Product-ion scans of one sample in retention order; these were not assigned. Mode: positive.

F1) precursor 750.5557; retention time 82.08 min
m/z (Th);intensity [%]
221.2590;14
284.2505;7
290.2048;8
361.2921;35
364.2530;11
369.2172;7
387.3840;44
390.3989;23
438.4699;7
451.4454;30
472.5550;23
492.3809;22
507.5850;13
529.5928;8
540.6117;10
549.5197;16
575.7534;10
593.5831;15
619.1508;14
627.6331;7
646.4590;7
652.6298;36
665.6332;9
669.1993;8
670.9430;12
672.4429;15
676.7598;7
686.6147;7
690.8231;42
693.7213;10
706.9060;8
707.7597;10
714.5253;10
715.7257;19
732.5305;100
733.4868;13

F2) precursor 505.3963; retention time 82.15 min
m/z (Th);intensity [%]
130.1049;11
149.0916;11
152.9718;13
174.1647;29
177.1737;24
217.1800;13
235.1962;21
253.1965;13
278.3494;13
279.1132;13
280.3430;13
281.2595;23
297.1203;11
303.2793;14
332.0619;13
351.1139;10
352.4161;14
364.3626;14
373.2630;20
383.1292;11
389.3424;19
392.2260;12
393.4326;47
405.4548;12
419.3096;21
421.7016;22
424.0345;22
441.2405;16
445.2771;31
446.1553;36
447.3680;28
469.4682;17
478.0798;45
487.4883;100
488.3758;87
497.0277;86

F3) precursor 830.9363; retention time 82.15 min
m/z (Th);intensity [%]
184.0728;1
830.9381;100

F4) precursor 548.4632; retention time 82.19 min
m/z (Th);intensity [%]
123.0794;16
179.1730;18
180.0351;10
181.1210;16
270.2625;17
291.0789;13
296.2323;9
305.2885;18
324.2825;10
341.3631;11
345.2691;11
362.2162;13
375.2909;12
390.2203;14
409.2517;21
417.7151;14
418.4337;20
436.2858;23
461.4265;22
472.2183;11
474.4574;15
475.2590;14
477.3819;11
485.3914;12
489.3624;12
490.3997;98
491.1272;11
493.4880;16
503.1011;25
513.2921;15
521.6443;12
522.5797;49
530.6456;92
531.6306;100
532.5044;33
539.0369;17

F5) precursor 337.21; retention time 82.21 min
m/z (Th);intensity [%]
119.0094;15
133.0288;26
151.1954;19
157.1710;16
159.1088;17
161.1870;16
179.0564;30
238.2677;19
245.2774;37
253.0957;17
261.0698;17
266.9945;15
275.2956;8
277.1822;100
279.3495;20
281.1410;25
291.2951;11
320.3414;15

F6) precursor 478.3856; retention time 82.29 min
m/z (Th);intensity [%]
168.1619;10
172.9461;5
197.2253;5
207.1805;6
237.0470;6
241.2031;5
243.2010;4
271.0330;5
279.2728;13
280.2650;5
286.1436;4
288.6974;7
292.2172;10
311.3788;7
335.3912;4
337.3726;7
358.7660;5
360.2699;9
361.2919;5
381.3580;5
396.6802;5
416.2800;5
418.1749;18
419.2408;7
420.2619;27
421.3339;12
422.3170;14
432.0029;4
433.3199;22
443.3170;10
446.3509;17
447.2911;5
451.3472;12
460.3771;100
461.3693;82
461.9905;4

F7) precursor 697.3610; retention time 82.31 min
m/z (Th);intensity [%]
305.3326;9
311.3638;8
323.3460;72
323.9767;4
340.0609;24
340.6781;4
352.4210;2
509.5588;2
552.7517;4
566.7529;2
580.7516;31
599.7828;3
637.9697;5
639.4816;4
662.4258;2
664.7171;2
667.8331;4
678.4528;6
680.1270;100
680.8605;4
681.6314;2

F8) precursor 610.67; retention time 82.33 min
m/z (Th);intensity [%]
281.0627;8
355.1550;91
356.1648;27
591.7452;98
592.7757;100
593.7549;26

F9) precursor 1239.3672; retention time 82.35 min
m/z (Th);intensity [%]
311.3632;4
357.2041;14
370.4507;9
608.7552;5
630.9439;7
664.3211;4
665.5794;17
796.3877;11
842.7520;6
846.2134;8
871.2418;4
882.2208;10
917.0475;7
924.1448;4
938.2608;15
1055.5569;26
1056.8192;12
1123.8033;12
1152.3195;18
1154.8921;24
1165.2151;26
1183.4019;19
1187.6827;17
1191.3086;7
1193.1335;18
1204.5607;10
1221.5427;100
1222.4722;44
1223.0898;16

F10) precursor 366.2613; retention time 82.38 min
m/z (Th);intensity [%]
149.1422;4
154.1274;5
168.0886;4
172.0717;3
181.1756;2
199.1855;5
208.1332;3
211.2628;3
218.1802;4
243.1691;4
246.0063;6
249.2244;3
251.2762;5
253.1734;4
277.1712;3
282.3297;5
293.8419;5
304.6918;2
306.2767;11
307.1424;5
308.1495;18
309.1336;100
310.2849;5
320.2381;3
321.3767;13
324.1948;14
340.0988;18
343.0973;2
347.3330;11
348.4164;31
349.3569;66

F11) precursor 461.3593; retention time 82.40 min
m/z (Th);intensity [%]
99.1154;42
141.0814;82
149.0472;11
155.1689;75
166.9504;3
289.0899;100
303.1695;77
303.7925;3
307.1326;42
321.1892;35
403.2218;5
443.4178;8

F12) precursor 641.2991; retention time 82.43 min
m/z (Th);intensity [%]
249.2322;3
340.0839;16
510.6852;3
524.8453;5
595.0981;3
621.9973;3
623.0090;14
624.2877;100

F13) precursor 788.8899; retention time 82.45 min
m/z (Th);intensity [%]
184.0727;1
256.2987;1
284.3299;11
285.3331;2
312.3612;1
788.8898;100

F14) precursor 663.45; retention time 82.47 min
m/z (Th);intensity [%]
439.2006;6
495.2629;79
551.3254;100
607.3874;43
663.4488;9

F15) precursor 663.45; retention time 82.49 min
m/z (Th);intensity [%]
551.3452;15
607.3950;100
646.7593;15

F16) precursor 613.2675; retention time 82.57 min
m/z (Th);intensity [%]
221.2573;2
239.2854;37
314.3044;3
340.0596;31
355.1788;3
357.1351;3
358.1250;5
374.1028;2
553.7582;3
555.5206;2
557.4388;4
578.7869;2
594.8240;11
596.2117;100
604.9637;3

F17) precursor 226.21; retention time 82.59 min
m/z (Th);intensity [%]
58.0781;18
86.1096;46
108.0474;5
137.1291;6
138.1512;7
139.1631;11
141.1624;28
152.9477;3
155.0580;2
165.1949;2
166.1925;100
168.2152;7
171.1967;6
181.2159;24
185.0688;8
185.9167;8
193.1899;20
209.1939;61

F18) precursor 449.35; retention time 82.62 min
m/z (Th);intensity [%]
85.1158;52
86.1209;14
99.1334;24
141.1314;83
142.1370;61
149.0131;4
150.1344;3
289.1531;37
290.1422;100
291.1738;79
291.8931;2
306.9613;9
308.2648;34
309.3090;26
361.3560;4
371.1653;2
391.1771;6
431.3881;22
432.4446;6

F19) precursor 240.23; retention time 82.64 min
m/z (Th);intensity [%]
105.0770;5
109.0570;1
122.1547;2
123.0229;5
142.0398;2
151.1601;10
153.1237;2
156.1591;1
158.2082;2
159.1124;3
164.1988;10
166.2120;17
176.1785;2
181.0989;59
182.0661;40
183.1461;7
184.2220;8
194.2334;33
198.0547;5
199.1985;6
207.2057;6
222.2190;21
223.2548;16
224.2357;8
240.2309;100

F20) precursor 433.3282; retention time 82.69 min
m/z (Th);intensity [%]
85.1095;46
99.1363;22
127.0970;81
148.9934;25
273.0885;2
275.1583;100
288.1729;9
289.1365;100
293.1053;24
307.3036;24
320.9602;13
323.0015;6
324.0551;2
375.3466;4
415.4172;5
416.3261;6

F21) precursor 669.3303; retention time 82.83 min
m/z (Th);intensity [%]
295.2554;76
339.9944;31
552.7029;27
651.0137;14
652.2426;100
652.8915;3

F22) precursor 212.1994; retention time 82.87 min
m/z (Th);intensity [%]
57.9524;61
114.1233;17
136.1572;27
137.1002;3
152.1787;100
154.1570;11
167.8310;12
169.1149;12
171.1234;24
176.0214;5
180.2027;10

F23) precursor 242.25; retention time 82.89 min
m/z (Th);intensity [%]
101.0075;24
105.0147;3
124.1393;3
140.1796;2
143.1597;26
151.1917;2
153.1817;4
169.2091;6
171.0907;3
181.9719;100
183.0015;45
184.1965;94
184.8143;4
196.2398;25
197.1738;7
200.0107;13
206.1613;6
207.1861;4

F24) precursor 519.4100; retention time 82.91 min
m/z (Th);intensity [%]
123.0132;16
167.0050;18
225.1521;16
239.2433;26
255.2232;18
291.2067;40
298.3155;15
299.1080;31
309.1590;26
313.3242;13
327.3249;76
334.0430;16
343.0847;22
351.2231;16
371.2494;22
379.2460;15
407.4090;38
421.2603;23
432.2575;16
441.4229;17
443.2505;17
447.1131;17
459.5076;90
460.2200;20
461.0661;17
463.7624;37
469.3510;26
475.1294;27
477.2643;38
483.6958;24
484.5004;42
487.3312;24
490.4849;25
492.5282;75
502.4351;100
503.4453;38

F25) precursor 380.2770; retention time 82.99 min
m/z (Th);intensity [%]
95.9861;15
97.1273;5
137.9104;5
164.1391;8
171.8219;18
178.9798;18
181.0655;7
185.0381;14
192.1677;21
195.2195;7
209.1867;13
213.2187;22
225.2068;12
243.9602;5
253.9950;19
260.2482;22
279.1573;24
290.3513;9
293.1947;32
295.2460;10
298.0818;15
310.3309;11
319.3301;9
320.3021;19
322.2632;27
324.3198;15
325.0309;7
335.2413;12
345.3818;15
346.2259;14
351.7052;23
352.4001;29
362.3140;100
363.1925;64
364.2191;6
365.2914;17

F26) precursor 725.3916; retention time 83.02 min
m/z (Th);intensity [%]
333.4095;10
340.0107;18
351.3457;74
364.1830;4
365.2419;3
453.2482;2
469.5276;2
562.4249;2
580.6226;3
594.7484;7
605.5363;3
606.5600;4
607.3813;2
608.7961;100
609.9117;2
627.6060;14
640.3788;4
665.8885;5
666.6285;11
667.5576;6
683.7209;3
706.8568;9
707.7865;10
708.5329;40
716.9390;3

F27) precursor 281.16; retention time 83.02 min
m/z (Th);intensity [%]
149.0227;62
150.0258;100
151.0273;79
196.8650;10
264.2400;14

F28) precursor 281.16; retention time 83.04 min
m/z (Th);intensity [%]
149.0739;11
150.0809;10
151.1258;12
171.0791;3
205.1362;29
206.0754;53
207.0995;100
224.1735;2
240.1561;2
263.2224;20
264.2847;8

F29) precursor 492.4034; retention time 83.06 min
m/z (Th);intensity [%]
113.1005;9
175.2176;9
193.1871;7
198.0657;11
213.0036;11
235.2699;6
236.9244;15
255.2076;7
265.3323;18
268.2006;8
270.1812;31
287.1821;19
307.2515;8
309.2569;9
319.1786;6
324.2711;8
327.2470;6
338.2141;10
339.0342;11
355.7620;9
359.0620;6
362.3843;12
395.3674;10
421.2656;9
433.2180;15
434.3762;29
435.2876;18
443.7933;7
447.3671;100
456.2816;24
457.2171;14
474.4352;90
475.3759;62
476.0024;12
483.7159;41
484.6671;20

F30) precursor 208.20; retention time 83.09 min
m/z (Th);intensity [%]
100.1119;100

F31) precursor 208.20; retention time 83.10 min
m/z (Th);intensity [%]
97.0976;6
126.0398;20
139.9928;11
149.1912;100
150.1907;5
153.1997;11
167.1689;50
168.0471;7
181.1383;5
190.1401;72
191.1518;65

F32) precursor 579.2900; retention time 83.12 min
m/z (Th);intensity [%]
296.3431;2
301.1205;100
519.4902;5
543.2507;2
561.5941;5
562.7397;56
571.4079;5

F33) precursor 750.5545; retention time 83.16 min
m/z (Th);intensity [%]
253.2973;16
280.1663;32
293.1676;33
302.3685;20
333.3814;19
357.2559;20
364.3125;100
387.0686;34
388.3336;22
390.2843;48
391.1119;27
392.2703;16
397.7791;23
415.2205;33
445.1665;31
451.5253;16
460.2654;23
471.5122;19
507.8825;18
527.0671;23
563.8460;17
565.4264;42
604.5404;19
609.6573;35
622.4264;23
630.0669;23
652.3827;17
662.6893;18
663.6252;30
665.3323;21
690.4966;26
692.5082;39
695.5200;21
722.3854;42
731.6878;25
732.8077;93

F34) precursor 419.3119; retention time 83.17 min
m/z (Th);intensity [%]
91.9785;4
96.0450;4
129.1479;4
149.0226;33
313.0574;5
359.8225;5
360.8373;100
362.9475;4

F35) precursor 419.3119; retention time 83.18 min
m/z (Th);intensity [%]
97.1239;2
113.1215;15
127.0661;59
149.1451;17
192.0739;2
195.2220;4
253.2535;6
261.0520;42
265.2603;2
271.3101;4
275.1445;100
289.1710;5
293.1743;15
307.2533;8
320.1794;2
331.7654;3
334.1761;3
335.2174;3
359.1754;5
361.2065;6
373.3783;2
401.3812;23
402.2694;14

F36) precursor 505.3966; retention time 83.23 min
m/z (Th);intensity [%]
149.0410;4
151.1835;7
180.9232;5
238.0915;4
250.1658;4
280.3118;5
283.1995;11
296.1433;7
305.2092;6
308.0222;4
323.1592;6
334.3380;8
336.2603;4
345.1972;17
347.1796;11
373.2667;4
380.4402;6
386.3483;9
393.3420;5
395.3341;6
402.4380;10
406.4203;9
415.1174;7
439.3208;5
441.2647;7
443.3135;5
445.4567;26
447.3819;31
463.1173;5
469.4639;4
486.3103;9
487.4663;100
488.3980;28
489.2104;10
497.3462;34
502.1308;11

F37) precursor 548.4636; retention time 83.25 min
m/z (Th);intensity [%]
218.8678;7
248.9136;8
268.9172;8
296.3651;11
305.3044;7
307.0746;19
310.2176;15
313.1975;5
324.2130;6
327.1629;5
345.2637;9
362.3444;15
383.2741;6
401.4111;10
407.2823;7
418.2934;22
423.4645;6
432.2788;9
444.5300;6
447.5367;6
457.5119;7
463.4829;9
471.4871;8
472.1539;10
473.2041;6
474.5271;7
475.5644;11
488.2259;11
489.3114;19
490.4691;70
516.6041;9
520.5518;6
530.5405;100
531.4461;72
532.4503;6
541.1960;8

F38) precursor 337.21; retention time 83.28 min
m/z (Th);intensity [%]
81.0658;4
94.0637;5
97.1339;11
127.1069;3
133.0999;3
139.1548;4
151.1943;4
173.1090;4
179.2159;4
189.1074;8
207.2552;7
209.1373;7
219.1917;4
263.2176;4
277.1922;6
279.3227;8
293.2092;8
301.2760;10
302.2206;5
310.1839;7
319.2802;100

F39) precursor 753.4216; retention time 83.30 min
m/z (Th);intensity [%]
339.9872;5
361.4001;45
362.3922;7
364.2602;5
365.4471;5
378.1853;10
379.4367;100
390.3937;7
392.3729;9
393.1659;7
453.2943;15
454.3915;8
456.1238;5
467.3873;7
503.2598;7
553.7997;5
603.4512;6
608.8449;27
612.6434;10
622.7905;17
632.6111;5
636.8362;76
643.3672;15
665.6700;5
666.6514;16
691.5610;8
693.5211;15
694.3304;5
695.5157;5
697.4717;8
708.6074;5
712.5341;5
725.8874;11
735.6731;76
736.4414;79
737.3748;5

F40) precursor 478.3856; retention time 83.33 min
m/z (Th);intensity [%]
102.1273;26
138.0290;5
167.9928;24
205.0431;6
260.1024;5
274.2063;5
282.9539;5
296.0218;5
304.9031;21
317.0812;5
322.9128;20
340.7077;5
360.8370;38
391.3837;5
395.7500;5
419.8498;100
423.8925;5

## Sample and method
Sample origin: Homo sapiens
Acquired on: LTQ Orbitrap Velos
Study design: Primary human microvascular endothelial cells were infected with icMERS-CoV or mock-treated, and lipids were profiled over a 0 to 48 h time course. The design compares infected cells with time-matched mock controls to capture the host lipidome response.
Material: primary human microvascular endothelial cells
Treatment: icMERS-CoV infection
Time: 48 h
Extract: MPLEx chloroform phase (lipids)
Method: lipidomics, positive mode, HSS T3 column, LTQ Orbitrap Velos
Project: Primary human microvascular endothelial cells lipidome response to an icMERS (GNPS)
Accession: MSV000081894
